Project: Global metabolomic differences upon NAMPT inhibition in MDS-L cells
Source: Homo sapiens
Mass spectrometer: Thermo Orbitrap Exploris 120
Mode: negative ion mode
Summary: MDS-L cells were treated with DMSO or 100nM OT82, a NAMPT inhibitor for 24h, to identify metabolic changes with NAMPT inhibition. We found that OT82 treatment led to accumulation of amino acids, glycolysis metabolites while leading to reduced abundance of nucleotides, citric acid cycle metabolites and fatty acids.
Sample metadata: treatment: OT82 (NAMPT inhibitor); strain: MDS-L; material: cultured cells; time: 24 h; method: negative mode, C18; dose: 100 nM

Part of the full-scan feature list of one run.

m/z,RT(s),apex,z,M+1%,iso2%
155.002,74,1.1e5,-,-,-
124.040,74,5.8e4,-,-,-
92.025,75,5.6e4,-,-,-
136.052,76,2.9e4,-,-,-
312.823,76,1.3e5,-,-,-
96.020,76,2.7e4,-,-,-
127.040,77,3.1e4,-,-,-
112.986,77,9.0e4,-,-,-
87.009,77,8.1e4,-,-,-
124.040,77,6.1e4,-,-,-
88.004,77,3.3e4,-,-,-
110.036,77,2.8e4,-,-,-
117.929,77,1.3e5,-,-,-
166.994,77,7.9e4,-,-,-
121.030,77,9.3e4,-,-,-
113.024,77,6.7e4,-,-,-
192.965,77,5.6e4,-,-,-
240.968,77,3.0e4,-,-,-
85.004,78,8.8e4,-,-,-
115.051,78,1.4e5,-,-,-
160.977,78,4.1e4,-,-,-
116.035,78,6.8e4,-,-,-
75.009,79,2.8e5,-,-,-
68.014,79,1.7e5,-,-,-
86.025,79,1.4e5,-,-,-
113.036,79,9.6e4,-,-,-
109.041,79,9.0e4,-,-,-
72.993,79,4.8e4,-,-,-
97.041,79,1.2e5,-,-,-
155.002,79,1.1e5,-,-,-
72.009,79,8.8e4,-,-,-
99.020,79,8.3e4,-,-,-
124.040,79,6.2e4,-,-,-
94.030,79,3.2e4,-,-,-
193.963,80,8.4e4,-,-,-
118.016,80,3.2e4,-,-,-
109.041,80,7.3e4,-,-,-
120.032,81,1.1e5,-,-,-
124.040,81,5.9e4,-,-,-
370.923,81,2.6e4,-,-,-
96.960,81,1.2e5,-,-,-
117.019,81,8.4e4,-,-,-
174.992,82,1.1e5,-,-,-
124.040,82,7.4e4,-,-,-
132.924,82,2.8e4,-,-,-
94.981,83,1.1e5,-,-,-
92.928,83,1.0e5,-,-,-
82.030,83,4.4e4,-,-,-
97.041,84,1.1e5,-,-,-
69.009,84,7.2e4,-,-,-
125.036,84,3.1e4,-,-,-
78.959,84,1.2e5,-,-,-
94.030,84,3.1e4,-,-,-
68.014,84,1.7e5,-,-,-
78.959,85,1.3e5,-,-,-
93.021,85,1.2e5,-,-,-
126.905,85,7.4e4,-,-,-
118.016,85,2.7e4,-,-,-
85.004,85,8.6e4,-,-,-
127.040,85,3.5e4,-,-,-
271.940,86,8.1e4,-,-,-
78.959,87,1.4e5,-,-,-
174.992,87,8.9e4,-,-,-
118.016,87,3.0e4,-,-,-
86.025,88,1.3e5,-,-,-
94.030,88,2.8e4,-,-,-
112.986,88,8.0e4,-,-,-
94.981,88,1.0e5,-,-,-
85.004,89,7.6e4,-,-,-
94.030,90,3.2e4,-,-,-
121.030,90,9.4e4,-,-,-
98.025,91,3.8e5,-,-,-
65.015,91,6.3e4,-,-,-
74.025,91,2.6e5,-,-,-
115.051,91,1.6e5,-,-,-
86.025,91,1.2e5,-,-,-
89.024,91,1.1e5,-,-,-
109.041,91,7.0e4,-,-,-
124.040,91,6.8e4,-,-,-
134.047,91,4.3e4,-,-,-
102.020,91,4.2e4,-,-,-
103.004,91,3.9e4,-,-,-
127.040,91,3.5e4,-,-,-
68.014,91,1.6e5,-,-,-
117.929,91,1.2e5,-,-,-
116.035,91,7.4e4,-,-,-
115.040,92,8.1e4,-,-,-
94.030,93,3.1e4,-,-,-
89.024,93,1.1e5,-,-,-
94.981,93,1.1e5,-,-,-
86.025,94,1.3e5,-,-,-
204.971,94,2.8e4,-,-,-
121.030,94,9.1e4,-,-,-
126.905,95,6.9e4,-,-,-
115.040,96,8.8e4,-,-,-
117.929,97,1.2e5,-,-,-
121.030,97,8.5e4,-,-,-
109.041,97,6.7e4,-,-,-
94.981,97,8.7e4,-,-,-
124.040,97,7.3e4,-,-,-
92.928,98,1.1e5,-,-,-
176.950,98,5.4e4,-,-,-
257.925,98,2.9e4,-,-,-
121.030,98,8.3e4,-,-,-
85.004,98,7.3e4,-,-,-
124.040,98,6.0e4,-,-,-
97.041,98,1.0e5,-,-,-
94.030,98,3.2e4,-,-,-
117.929,99,1.1e5,-,-,-
121.030,99,9.7e4,-,-,-
93.021,99,9.1e4,-,-,-
176.950,99,5.0e4,-,-,-
127.040,99,3.3e4,-,-,-
115.051,99,1.5e5,-,-,-
126.905,99,7.6e4,-,-,-
86.025,100,1.2e5,-,-,-
97.041,100,9.8e4,-,-,-
124.040,100,6.6e4,-,-,-
85.004,100,7.9e4,-,-,-
115.051,100,1.5e5,-,-,-
119.947,100,5.4e4,-,-,-
204.971,101,2.6e4,-,-,-
87.020,101,4.5e4,-,-,-
143.991,101,3.2e4,-,-,-
111.020,102,3.9e4,-,-,-
226.083,102,3.1e4,-,-,-
121.030,103,1.3e5,1,13,-
385.964,103,2.9e4,-,-,-
199.007,103,6.0e4,-,-,-
284.990,103,3.1e4,-,-,-
232.966,103,2.9e4,-,-,-
178.966,103,2.6e4,-,-,-
266.089,103,2.4e5,-,-,-
317.977,103,1.6e5,-,-,-
97.041,103,1.1e5,-,-,-
245.103,103,1.0e5,-,-,-
95.025,103,7.7e4,-,-,-
182.046,103,3.6e4,-,-,-
174.955,104,1.4e5,-,-,-
86.025,104,1.2e5,-,-,-
291.007,104,4.3e4,-,-,-
134.047,104,2.0e5,-,-,-
109.041,104,7.5e4,-,-,-
361.150,104,4.1e4,-,-,-
398.982,104,3.6e4,-,-,-
207.942,104,3.4e4,-,-,-
247.119,104,1.3e5,-,-,-
326.111,104,1.1e5,-,-,-
302.066,104,1.0e5,-,-,-
229.108,104,9.7e4,-,-,-
302.963,104,7.8e4,-,-,-
142.975,104,4.2e4,-,-,-
186.114,104,3.7e4,-,-,-
110.025,104,2.8e4,-,-,-
166.051,104,2.6e4,-,-,-
277.060,104,2.9e5,1,11,33
301.104,104,1.6e5,-,-,-
316.979,104,1.3e5,-,-,-
287.088,104,1.3e5,-,-,-
201.113,104,9.2e4,-,-,-
305.023,104,5.3e4,-,-,-
125.036,104,3.5e4,-,-,-
137.024,104,3.5e4,-,-,-
285.098,104,2.9e4,-,-,-
163.025,104,2.7e4,-,-,-
310.116,105,2.4e5,-,-,-
273.098,105,1.4e5,1,15,-
286.071,105,1.1e5,-,-,-
375.166,105,9.8e4,-,-,-
296.100,105,8.7e4,-,-,-
303.961,105,8.6e4,-,-,-
222.956,105,7.5e4,-,-,-
304.079,105,4.3e4,-,-,-
163.040,105,3.7e4,-,-,-
384.966,105,3.1e4,-,-,-
165.019,105,2.9e4,-,-,-
315.109,105,2.8e4,-,-,-
237.971,105,3.2e4,-,-,-
239.093,105,3.0e4,-,-,-
85.030,105,2.1e5,-,-,-
220.960,105,1.8e5,-,-,-
135.045,105,7.8e4,-,-,-
151.043,105,7.4e4,-,-,-
271.070,105,5.3e4,-,-,-
179.035,105,4.9e4,-,-,-
124.052,105,3.9e4,-,-,-
177.968,105,3.0e5,-,-,-
238.969,105,1.1e5,-,-,-
187.009,105,7.3e4,-,-,-
304.959,105,2.9e4,-,-,-
233.103,105,2.8e4,-,-,-
183.103,106,1.5e5,-,-,-
130.965,106,4.8e4,-,-,-
503.214,106,4.2e4,-,-,-
104.954,106,3.5e4,-,-,-
177.040,106,3.2e4,-,-,-
176.950,106,6.0e4,-,-,-
318.974,106,4.8e4,-,-,-
151.076,106,3.9e4,-,-,-
106.041,106,1.2e5,-,-,-
